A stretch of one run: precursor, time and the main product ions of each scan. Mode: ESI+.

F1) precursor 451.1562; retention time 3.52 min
132.097 4; 167.066 5; 171.066 4; 181.048 6; 233.072 7; 267.156 6; 432.215 5; 449.218 13; 451.156 100

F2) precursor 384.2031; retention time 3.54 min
89.058 3; 105.068 2; 107.048 2; 109.063 2; 133.085 2; 151.038 2; 163.027 2; 163.119 3; 181.043 2; 195.099 4; 196.085 2; 205.085 2; 233.081 2; 267.119 2; 271.137 2; 277.098 2; 279.100 2; 310.081 2; 360.187 2; 365.192 3; 365.244 2; 381.190 2; 381.695 6; 382.192 7; 382.239 2; 384.202 100

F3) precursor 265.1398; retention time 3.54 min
91.052 6; 97.063 10; 123.080 7; 125.057 12; 131.082 9; 135.112 7; 145.062 35; 145.097 7; 149.092 15; 156.053 7; 159.077 9; 163.108 6; 171.033 6; 173.057 24; 189.042 11; 190.057 23; 191.108 11; 202.060 6; 205.079 6; 209.046 10; 209.117 6; 217.084 11; 227.056 26; 231.135 8; 245.067 19; 249.147 10; 263.128 6; 265.139 100

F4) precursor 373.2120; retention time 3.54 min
89.057 17; 95.084 22; 97.099 18; 107.084 21; 109.099 57; 110.101 7; 119.083 24; 121.098 9; 123.079 14; 125.094 45; 133.098 23; 135.114 100; 136.119 11; 137.093 30; 139.109 8; 151.109 21; 151.146 29; 165.161 8; 171.030 7; 171.100 73; 175.146 44; 189.110 37; 193.156 81; 209.048 15; 211.167 52; 227.058 37; 245.067 35; 263.078 18

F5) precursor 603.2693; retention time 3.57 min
227.057 37; 228.061 4; 245.068 41; 246.071 5; 263.078 27; 264.082 3; 415.163 100; 416.166 22; 417.167 4; 433.173 3

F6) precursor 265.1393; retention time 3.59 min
91.054 3; 93.068 6; 107.049 7; 109.098 5; 121.062 6; 125.058 9; 129.068 5; 131.084 5; 145.066 4; 145.100 4; 147.085 4; 149.095 9; 153.023 6; 159.079 4; 161.058 3; 161.093 4; 165.023 4; 171.029 4; 188.985 4; 191.036 3; 191.102 3; 209.048 10; 209.116 9; 227.058 12; 245.063 6; 249.146 4; 263.125 15; 265.139 100

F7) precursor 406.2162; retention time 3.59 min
89.058 4; 109.075 3; 125.093 3; 133.085 3; 145.017 2; 177.114 3; 192.101 2; 203.108 2; 204.102 2; 233.077 5; 245.069 2; 251.083 4; 253.140 3; 257.046 3; 273.116 3; 277.094 3; 349.165 2; 359.169 2; 362.235 3; 363.235 2; 372.216 2; 390.187 2; 390.227 4; 391.210 6; 404.212 5; 406.216 100

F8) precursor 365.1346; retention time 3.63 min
81.067 17; 105.030 15; 123.040 40; 167.068 15; 207.097 22; 233.091 17; 236.126 17; 251.127 29; 307.151 14; 309.161 15; 347.185 15; 349.165 20; 349.202 34; 363.176 64; 363.221 27; 365.138 100

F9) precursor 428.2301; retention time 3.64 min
149.094 3; 177.109 3; 192.089 3; 233.073 3; 425.219 7; 425.248 8; 426.259 3; 428.229 100

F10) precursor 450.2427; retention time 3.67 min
109.060 1; 135.054 1; 144.073 1; 153.051 1; 181.047 2; 218.101 1; 225.144 4; 233.081 1; 251.087 1; 263.121 2; 277.093 2; 283.151 2; 318.077 1; 435.248 1; 435.273 1; 447.238 7; 447.735 3; 448.229 1; 450.243 100

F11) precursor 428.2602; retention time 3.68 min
81.068 5; 127.111 6; 133.097 6; 165.086 6; 181.048 6; 217.044 12; 225.146 7; 232.068 100; 233.075 17; 263.096 5; 409.267 6; 410.257 6; 425.249 10; 426.225 8; 426.258 16

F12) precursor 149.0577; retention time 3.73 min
77.037 22; 95.047 5; 105.032 100; 106.035 9; 149.058 22

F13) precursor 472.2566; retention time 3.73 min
105.031 20; 106.035 5; 149.058 100; 150.061 12; 182.971 5; 194.971 7; 195.009 7; 196.949 5; 204.967 7; 212.981 7; 220.987 14; 230.070 5; 233.077 38; 237.092 5; 238.999 14; 261.109 35; 262.111 8; 263.020 5; 263.125 37; 265.016 38; 265.140 31; 266.020 5; 266.140 7; 267.157 7; 279.138 6; 283.024 33; 469.276 6; 472.256 54

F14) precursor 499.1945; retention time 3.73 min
105.031 8; 149.056 18; 151.037 75; 152.041 9; 153.052 12; 160.989 37; 161.993 10; 169.048 7; 179.001 27; 185.078 18; 197.010 13; 215.020 9; 233.076 100; 234.081 6; 241.106 5; 249.041 52; 250.044 14; 267.052 85; 268.056 21; 285.063 42; 286.066 20; 287.019 25; 287.117 15; 291.119 17; 293.131 7; 303.031 7; 305.026 22; 499.195 24

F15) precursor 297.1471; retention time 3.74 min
97.059 4; 105.032 16; 105.069 3; 107.047 5; 107.083 3; 125.058 3; 132.053 3; 135.077 3; 147.078 3; 149.057 4; 160.989 100; 161.991 12; 165.068 3; 165.990 3; 179.000 75; 180.004 7; 197.011 51; 198.014 4; 199.071 4; 201.001 3; 211.073 5; 215.021 28; 216.024 4; 219.079 4; 237.087 7; 249.043 6; 251.106 4; 268.064 3

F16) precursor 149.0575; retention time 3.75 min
77.036 29; 81.033 2; 95.047 6; 105.031 100; 106.035 8; 149.057 17

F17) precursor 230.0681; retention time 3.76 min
77.037 14; 100.990 6; 105.032 85; 106.034 4; 117.000 6; 145.015 12; 147.981 17; 148.983 2; 149.058 34; 150.061 2; 160.989 100; 161.992 9; 163.026 6; 165.992 11; 179.000 76; 179.973 6; 180.003 6; 184.003 5; 197.010 52; 198.013 3; 215.020 19

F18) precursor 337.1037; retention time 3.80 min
160.991 10; 167.069 5; 221.077 17; 237.105 6; 247.084 8; 251.121 15; 263.093 7; 293.224 10; 309.161 5; 317.172 5; 318.173 7; 319.186 7; 321.215 9; 335.110 6; 335.146 11; 335.182 100; 337.104 18

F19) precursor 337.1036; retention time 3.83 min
91.052 3; 109.100 5; 161.992 3; 163.107 3; 179.075 4; 186.061 3; 193.130 6; 211.147 7; 217.070 4; 221.076 23; 235.088 13; 249.142 3; 263.089 3; 291.198 3; 293.223 4; 318.207 3; 335.143 7; 335.183 100; 337.105 26

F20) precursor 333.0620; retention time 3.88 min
135.084 14; 137.059 14; 149.059 21; 193.061 15; 222.147 14; 235.095 22; 267.157 14; 287.172 21; 333.058 100

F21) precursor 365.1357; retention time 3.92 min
135.079 9; 147.115 11; 149.095 9; 160.989 14; 181.082 10; 207.094 12; 219.089 10; 247.090 33; 249.110 29; 255.087 10; 277.136 9; 281.070 13; 307.151 19; 346.236 10; 347.178 16; 349.197 70; 363.211 100; 365.138 43

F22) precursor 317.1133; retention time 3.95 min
98.973 45; 105.031 34; 107.047 100; 107.084 5; 108.050 7; 124.989 11; 142.998 7; 147.078 9; 149.057 83; 150.060 11; 152.984 8; 158.996 34; 170.996 12; 177.004 10; 182.992 32; 185.038 7; 189.007 7; 201.004 17; 219.013 11; 223.062 7; 231.017 17; 231.070 13; 249.025 10; 249.078 11; 249.147 5; 259.085 6; 267.089 7; 302.175 5

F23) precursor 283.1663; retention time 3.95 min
105.067 3; 107.047 100; 108.049 3; 119.085 2; 121.062 3; 133.064 10; 147.078 7; 155.036 5; 173.047 7; 189.125 3; 191.060 5; 209.069 3; 223.063 3; 241.072 6; 259.084 4; 281.134 4; 281.171 13

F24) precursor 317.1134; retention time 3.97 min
95.086 6; 98.973 20; 105.031 48; 107.047 38; 149.057 100; 150.063 6; 158.996 18; 170.993 8; 182.995 12; 184.073 7; 185.040 7; 201.007 8; 211.069 10; 231.020 6; 233.078 8

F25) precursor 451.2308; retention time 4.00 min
128.069 5; 237.108 100; 238.111 17; 239.115 3; 249.146 3; 430.332 20; 431.332 5; 435.274 3; 449.254 13; 451.232 14

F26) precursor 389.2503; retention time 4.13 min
135.116 4; 163.111 3; 167.064 4; 248.086 3; 333.163 3; 371.187 3; 373.195 4; 387.177 3; 387.239 5; 387.280 3; 389.250 100

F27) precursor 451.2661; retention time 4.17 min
109.064 4; 141.091 4; 165.087 4; 171.098 5; 201.124 4; 245.139 4; 247.093 4; 249.154 4; 274.106 4; 335.141 6; 335.183 7; 336.111 4; 391.207 5; 393.228 5; 414.275 5; 430.192 4; 430.333 13; 431.256 7; 431.329 12; 433.212 5; 433.259 10; 434.254 4; 448.234 5; 449.177 4; 449.250 49; 451.267 100

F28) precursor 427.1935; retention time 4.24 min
95.084 5; 96.043 5; 97.099 5; 107.085 4; 121.102 5; 126.095 5; 149.094 4; 171.099 5; 173.130 5; 179.108 6; 193.121 7; 209.078 10; 211.130 5; 351.213 5; 424.267 6; 425.213 41; 425.245 19; 427.194 100

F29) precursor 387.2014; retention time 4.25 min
97.100 89; 105.032 82; 107.085 69; 125.057 94; 125.096 67; 135.080 66; 147.079 75; 171.100 100; 235.093 85; 350.272 73; 373.218 87; 385.220 77

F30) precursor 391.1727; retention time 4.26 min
83.085 5; 93.066 3; 97.098 5; 107.084 4; 111.079 6; 125.067 2; 125.094 5; 139.074 4; 157.084 11; 171.101 9; 175.097 2; 189.110 2; 203.125 3; 213.112 6; 217.142 7; 227.127 4; 231.120 6; 232.129 2; 245.136 6; 262.115 2; 273.107 1; 335.178 1; 355.209 2; 356.210 2; 373.220 8; 374.234 2; 389.188 7; 391.171 100

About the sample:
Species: Homo sapiens
Acquired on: maXis
Study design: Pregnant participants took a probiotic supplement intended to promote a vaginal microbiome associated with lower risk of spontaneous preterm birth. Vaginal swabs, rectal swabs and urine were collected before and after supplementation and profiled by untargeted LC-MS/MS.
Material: rectal swab
Treatment: before probiotic supplement
Clinical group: pregnant
Method: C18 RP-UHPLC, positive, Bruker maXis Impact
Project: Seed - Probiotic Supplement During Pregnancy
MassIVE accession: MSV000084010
